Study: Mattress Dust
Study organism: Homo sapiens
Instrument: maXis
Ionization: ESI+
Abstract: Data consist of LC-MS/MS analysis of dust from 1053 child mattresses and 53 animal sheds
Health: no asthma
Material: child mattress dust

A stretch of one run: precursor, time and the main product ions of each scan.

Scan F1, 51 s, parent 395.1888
mass/charge	149.070	150.071	209.090	210.095
int	100	11	45	3

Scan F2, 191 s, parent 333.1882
mass/charge	332.167	333.189
int	11	100

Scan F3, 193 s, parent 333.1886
mass/charge	215.126	271.151	333.188
int	5	6	100

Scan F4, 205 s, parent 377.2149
mass/charge	257.134	315.176	377.214
int	3	7	100

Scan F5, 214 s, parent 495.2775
mass/charge	433.239	434.252	495.277
int	7	3	100

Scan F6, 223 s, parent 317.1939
mass/charge	255.157	317.194
int	10	100

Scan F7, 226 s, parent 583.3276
mass/charge	583.329
int	100

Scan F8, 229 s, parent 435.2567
mass/charge	373.216	435.257
int	5	100

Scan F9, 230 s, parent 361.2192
mass/charge	359.192	361.220
int	8	100

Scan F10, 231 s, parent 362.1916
mass/charge	299.183	359.688	360.199	362.191
int	28	40	100	99

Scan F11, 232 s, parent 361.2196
mass/charge	233.074	299.185	359.179	361.220
int	3	7	3	100

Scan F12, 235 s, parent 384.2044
mass/charge	381.685	384.204
int	12	100

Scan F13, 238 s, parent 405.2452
mass/charge	403.220	403.709	405.245
int	4	4	100

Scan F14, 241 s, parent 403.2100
mass/charge	277.096	343.203
int	60	100

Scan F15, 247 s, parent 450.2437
mass/charge	133.087	387.239	447.233	447.739	448.251	450.244
int	6	8	8	7	10	100

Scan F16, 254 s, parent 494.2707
mass/charge	133.088	431.259	491.261	491.772	492.276	494.270
int	5	4	6	5	11	100

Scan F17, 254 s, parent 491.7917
mass/charge	133.087	144.077	177.110
int	98	62	100

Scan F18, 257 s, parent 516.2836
mass/charge	133.088	144.078	166.090	513.271	513.779	516.283
int	4	5	4	8	4	100

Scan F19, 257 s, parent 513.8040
mass/charge	133.086	144.076	166.090	177.112	196.086
int	75	78	51	100	44

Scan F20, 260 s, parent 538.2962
mass/charge	133.088	177.112	536.294	538.297
int	11	5	5	100

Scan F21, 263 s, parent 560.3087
mass/charge	557.800	558.306	560.308
int	8	5	100

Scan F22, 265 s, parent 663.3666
mass/charge	437.236	525.297	660.357	660.864	663.365
int	5	5	6	6	100

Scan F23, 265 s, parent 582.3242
mass/charge	133.086	144.077	177.110	580.331	582.321
int	7	4	4	6	100

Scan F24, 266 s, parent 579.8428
mass/charge	133.086	144.076	177.110	221.137
int	84	99	100	61

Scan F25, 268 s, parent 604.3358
mass/charge	133.086	144.074	221.135	601.328	604.334
int	5	9	5	7	100

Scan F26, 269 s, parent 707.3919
mass/charge	144.078	177.113	569.313	613.341	704.376	704.876	707.390
int	5	4	5	5	7	4	100

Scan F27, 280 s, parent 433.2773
mass/charge	371.245	431.258	433.277
int	4	5	100

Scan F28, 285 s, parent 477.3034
mass/charge	475.265	477.303
int	5	100

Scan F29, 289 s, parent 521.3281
mass/charge	459.294	519.308	521.330
int	5	8	100

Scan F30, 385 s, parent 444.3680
mass/charge	95.088	99.044	105.068	107.086	109.101	121.100	123.116	135.114	147.116	161.132	219.211	245.226	263.235	307.263	308.266	309.272	323.257	325.274	326.281	444.367
int	5	17	3	6	9	4	4	4	7	6	4	12	10	100	19	3	5	24	5	44
